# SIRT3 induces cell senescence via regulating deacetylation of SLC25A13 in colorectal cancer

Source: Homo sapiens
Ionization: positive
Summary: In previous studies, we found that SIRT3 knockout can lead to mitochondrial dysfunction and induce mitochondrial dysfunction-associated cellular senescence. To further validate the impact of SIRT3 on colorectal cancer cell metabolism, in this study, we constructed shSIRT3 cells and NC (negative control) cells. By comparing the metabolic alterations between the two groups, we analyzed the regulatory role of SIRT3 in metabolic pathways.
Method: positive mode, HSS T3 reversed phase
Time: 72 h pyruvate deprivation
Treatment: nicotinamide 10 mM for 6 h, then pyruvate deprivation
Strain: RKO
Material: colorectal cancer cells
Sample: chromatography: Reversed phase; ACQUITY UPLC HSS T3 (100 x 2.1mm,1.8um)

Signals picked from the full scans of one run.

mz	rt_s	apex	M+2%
99.0441	143	2.5e6	-
124.0389	143	2.2e6	-
209.0546	143	1.9e6	-
428.0343	143	1.1e6	-
155.0443	143	9.1e5	-
206.1013	143	8.9e5	-
123.0800	143	4.2e5	-
232.1167	143	3.8e5	-
128.1065	144	7.9e5	-
526.9508	144	4.3e5	-
274.0906	144	4.2e5	-
140.0335	144	2.9e5	-
235.9601	145	2.4e5	-
243.0963	145	2.4e5	-
274.9707	146	6.0e5	-
615.1508	146	5.7e5	-
176.0909	146	3.1e5	-
132.9663	146	2.8e5	-
152.0311	147	2.8e6	-
138.0543	147	1.3e6	-
318.9968	147	8.2e5	-
171.1371	147	3.1e5	-
143.0332	148	3.0e6	-
338.0996	148	1.4e6	-
151.0957	148	3.8e5	-
289.0227	148	3.2e5	-
103.0583	148	2.7e5	-
231.9738	148	2.7e5	-
361.1807	149	9.0e5	-
229.9734	149	3.7e5	-
88.0758	149	2.3e6	-
179.0476	149	5.7e5	-
233.0578	149	4.3e5	-
174.1116	149	3.5e5	-
213.0859	149	3.3e5	-
76.0217	149	2.8e5	-
101.0597	150	1.8e6	-
330.0710	150	1.7e6	-
154.0855	150	5.6e5	-
166.0855	150	3.2e5	-
189.1112	150	3.1e5	-
255.0573	150	2.4e5	-
131.0334	151	8.3e5	-
174.0753	151	4.7e5	-
140.9950	151	3.2e5	-
137.0643	151	2.5e5	-
233.0755	152	7.0e5	-
169.1215	152	3.3e5	-
123.9652	152	2.8e5	-
88.0231	152	2.4e5	-
135.9449	153	4.3e6	-
172.0959	153	5.4e5	-
288.0935	153	3.2e5	-
310.0757	153	2.6e5	-
85.0780	153	2.5e5	-
286.0952	153	2.5e5	-
124.0519	154	3.2e6	-
123.0512	154	2.4e6	-
96.0444	154	2.3e6	-
125.0229	154	7.1e5	-
441.1081	154	6.7e5	-
99.5312	154	4.3e5	-
263.0858	154	4.1e5	-
103.0501	154	3.7e5	-
169.0487	154	3.3e5	-
142.1220	154	3.2e5	-
104.0341	154	3.1e5	-
89.0347	154	2.7e5	-
125.9605	155	3.2e6	-
221.0579	155	1.3e6	-
303.8820	155	6.1e5	-
171.9921	155	5.4e5	-
156.1012	155	3.5e5	-
78.0340	155	3.3e5	-
184.0960	155	2.9e5	-
257.2461	155	2.7e5	-
229.9609	155	2.4e5	-
308.5807	155	2.3e5	-
80.0497	156	3.4e6	-
79.0417	156	8.5e5	-
244.1279	156	4.4e5	-
167.1534	156	5.2e5	-
155.0695	156	5.1e5	-
188.9776	156	2.9e5	-
105.0446	156	2.7e5	-
247.1274	156	2.4e5	-
178.0853	157	4.3e5	-
194.0803	157	2.4e5	-
107.9503	158	3.1e6	-
406.1434	158	7.8e5	-
123.1002	158	5.9e5	-
142.0857	158	5.5e5	-
125.0705	158	5.0e5	-
461.0791	158	4.8e5	-
204.9658	158	4.7e5	-
103.1117	158	4.6e5	-
225.1837	158	4.6e5	-
157.0852	158	4.5e5	-
143.0808	158	3.6e5	-
131.0698	158	3.5e5	-
144.0366	158	3.2e5	-
81.0531	158	2.4e5	-
136.0209	159	1.3e6	-
125.0957	159	5.4e5	-
88.0233	159	3.4e5	-
140.0697	160	6.4e5	-
151.1110	160	4.0e5	-
100.0757	161	1.7e6	-
175.1068	161	4.6e5	-
88.9525	161	3.8e5	-
229.1534	161	2.5e5	-
167.0694	161	2.4e5	-
311.0383	162	2.8e5	-
136.0611	162	3.6e6	-
370.0502	162	5.7e5	-
84.0783	162	2.6e5	-
128.9503	163	2.8e6	-
199.9869	163	4.8e5	-
955.1454	163	4.3e5	-
123.1165	163	4.1e5	-
695.1285	163	3.6e5	-
252.1077	163	2.9e5	-
187.1067	163	2.8e5	-
185.9837	163	2.6e5	-
177.0637	163	2.6e5	-
126.9550	163	2.4e5	-
446.9847	164	7.9e5	-
246.1435	164	2.7e5	-
105.9347	165	4.3e5	-
173.1165	165	3.7e5	-
105.0334	165	3.4e5	-
165.0902	165	3.2e5	-
299.2564	165	2.9e5	-
83.0606	165	2.7e5	-
213.0858	165	2.6e5	-
126.0545	166	2.4e6	-
182.1027	166	1.8e6	-
97.0284	166	1.4e6	-
219.0964	166	8.1e5	-
114.9560	166	5.0e5	-
124.0752	166	3.9e5	-
168.0759	166	3.8e5	-
189.1111	166	2.8e5	-
137.0701	167	5.3e5	-
145.9538	167	3.2e5	-
213.1222	167	2.6e5	-
120.0440	167	2.5e5	-
243.0963	168	3.5e5	-
137.0391	169	2.6e6	-
137.0495	169	1.9e6	-
234.0959	169	4.3e5	-
79.0181	169	3.8e5	-
424.0990	169	3.2e5	-
148.0962	169	2.9e5	-
134.0594	169	2.6e5	-
95.0856	170	1.3e6	-
210.0598	170	4.7e5	-
129.0904	170	3.6e5	-
215.0150	170	2.7e5	-
183.1007	170	2.6e5	-
138.0656	170	2.5e5	-
102.0549	170	3.3e6	-
118.0859	170	3.2e6	-
129.0178	170	3.6e5	-
109.0646	170	3.3e5	-
164.0699	170	2.5e5	-
159.9640	170	2.4e5	-
116.9716	171	1.9e6	-
152.0699	171	7.4e5	-
90.5260	171	4.9e5	-
200.0907	171	4.2e5	-
167.0807	171	3.5e5	-
291.9495	171	3.4e5	-
277.9723	171	2.6e5	-
155.9737	171	2.4e5	-
87.0806	172	2.2e6	-
132.9662	172	3.1e5	-
185.1527	172	2.8e5	-
108.0443	173	1.4e6	-
219.1732	173	4.2e5	-
320.0894	173	2.8e5	-
252.8715	173	2.6e5	-
84.0836	173	2.6e5	-
163.0492	173	2.5e5	-
100.0393	174	1.4e6	-
79.0545	174	1.1e6	-
146.0522	174	7.5e5	-
111.0551	174	6.2e5	-
94.0652	174	3.9e5	-
121.0280	174	2.5e5	-
181.0962	174	2.5e5	-
143.0332	175	3.0e6	-
117.0737	175	4.1e5	-
185.9880	175	2.7e5	-
179.1057	175	2.4e5	-
158.1532	176	6.6e5	-
147.0644	176	4.0e5	-
123.9450	176	3.8e5	-
169.0964	176	2.8e5	-
125.9605	177	3.9e6	-
